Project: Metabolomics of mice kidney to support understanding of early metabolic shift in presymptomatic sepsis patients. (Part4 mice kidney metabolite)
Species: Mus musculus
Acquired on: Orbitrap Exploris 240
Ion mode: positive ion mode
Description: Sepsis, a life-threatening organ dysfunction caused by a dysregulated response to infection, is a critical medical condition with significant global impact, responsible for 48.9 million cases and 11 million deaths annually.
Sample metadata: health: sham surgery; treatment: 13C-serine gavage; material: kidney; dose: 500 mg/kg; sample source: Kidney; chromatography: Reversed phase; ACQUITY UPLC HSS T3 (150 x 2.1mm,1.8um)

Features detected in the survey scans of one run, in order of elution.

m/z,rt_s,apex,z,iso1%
792.140,555,7.0e5,-,-
709.035,555,6.9e5,-,-
675.367,555,6.3e5,3,162
750.663,555,5.9e5,1,53
712.033,555,5.8e5,-,-
745.666,555,5.6e5,-,-
835.803,555,5.2e5,-,-
748.036,555,4.8e5,-,-
95.085,555,4.3e5,-,-
791.423,555,4.2e5,-,-
788.480,555,4.2e5,2,139
749.244,555,4.0e5,-,-
792.088,555,3.9e5,-,-
415.210,555,3.8e5,-,-
836.685,555,3.6e5,-,-
791.312,555,3.1e5,-,-
201.185,555,3.0e5,-,-
83.085,555,2.4e5,-,-
359.243,556,1.7e6,1,22
886.354,556,1.6e6,1,33
675.605,556,1.4e6,-,-
675.462,556,1.3e6,-,-
292.248,556,1.3e6,-,-
945.310,556,1.3e6,-,-
945.442,556,1.3e6,-,-
945.577,556,1.3e6,-,-
834.628,556,9.6e5,-,-
789.204,556,9.5e5,-,-
675.510,556,9.3e5,-,-
746.932,556,8.9e5,-,-
886.728,556,8.5e5,-,-
945.376,556,8.2e5,-,-
363.311,556,7.7e5,-,-
887.603,556,6.9e5,-,-
834.686,556,6.7e5,-,-
711.434,556,6.6e5,-,-
887.790,556,6.4e5,-,-
579.404,556,6.1e5,-,-
750.558,556,5.8e5,-,-
946.909,556,5.2e5,-,-
709.686,556,5.1e5,-,-
749.981,556,4.9e5,-,-
945.643,556,4.8e5,1,77
318.245,556,4.8e5,-,-
887.915,556,4.7e5,-,-
109.101,556,4.5e5,-,-
837.388,556,4.3e5,-,-
203.086,556,4.3e5,-,-
710.684,556,4.3e5,-,-
323.200,556,4.2e5,-,-
887.979,556,3.9e5,-,-
674.604,556,3.8e5,-,-
748.090,556,3.7e5,-,-
837.270,556,3.5e5,-,-
385.292,556,3.4e5,-,-
790.535,556,3.3e5,-,-
301.218,556,3.3e5,-,-
637.469,556,2.5e5,-,-
834.039,556,9.6e5,-,-
789.316,556,9.5e5,-,-
789.260,556,9.1e5,-,-
787.704,556,7.9e5,-,-
710.235,556,6.0e5,2,57
837.504,556,5.6e5,-,-
837.329,556,5.5e5,-,-
310.238,556,5.0e5,-,-
945.713,556,4.5e5,-,-
889.603,556,4.4e5,-,-
790.757,556,4.1e5,-,-
745.772,556,3.7e5,-,-
791.701,556,3.5e5,-,-
786.871,556,2.5e5,-,-
87.084,556,2.2e5,-,-
886.416,557,1.4e6,-,-
268.227,557,9.4e5,-,-
191.179,557,8.7e5,-,-
835.391,557,7.5e5,-,-
746.984,557,4.6e5,-,-
712.182,557,4.5e5,-,-
835.686,558,7.2e5,-,-
748.668,558,5.8e5,-,-
749.089,558,5.5e5,-,-
789.426,558,4.6e5,-,-
887.481,558,3.8e5,-,-
713.131,558,1.9e5,-,-
712.080,559,5.6e5,-,-
373.306,559,4.9e5,-,-
531.258,560,6.8e5,-,-
429.319,560,5.6e5,-,-
788.983,560,2.6e5,-,-
745.404,560,2.5e5,-,-
744.452,560,3.6e5,-,-
710.386,560,3.0e5,-,-
387.274,562,4.8e5,-,-
745.611,562,2.2e5,-,-
247.227,562,4.5e5,-,-
542.324,562,3.0e5,-,-
395.277,562,2.0e5,-,-
745.718,563,1.9e5,-,-
546.283,564,2.2e5,-,-
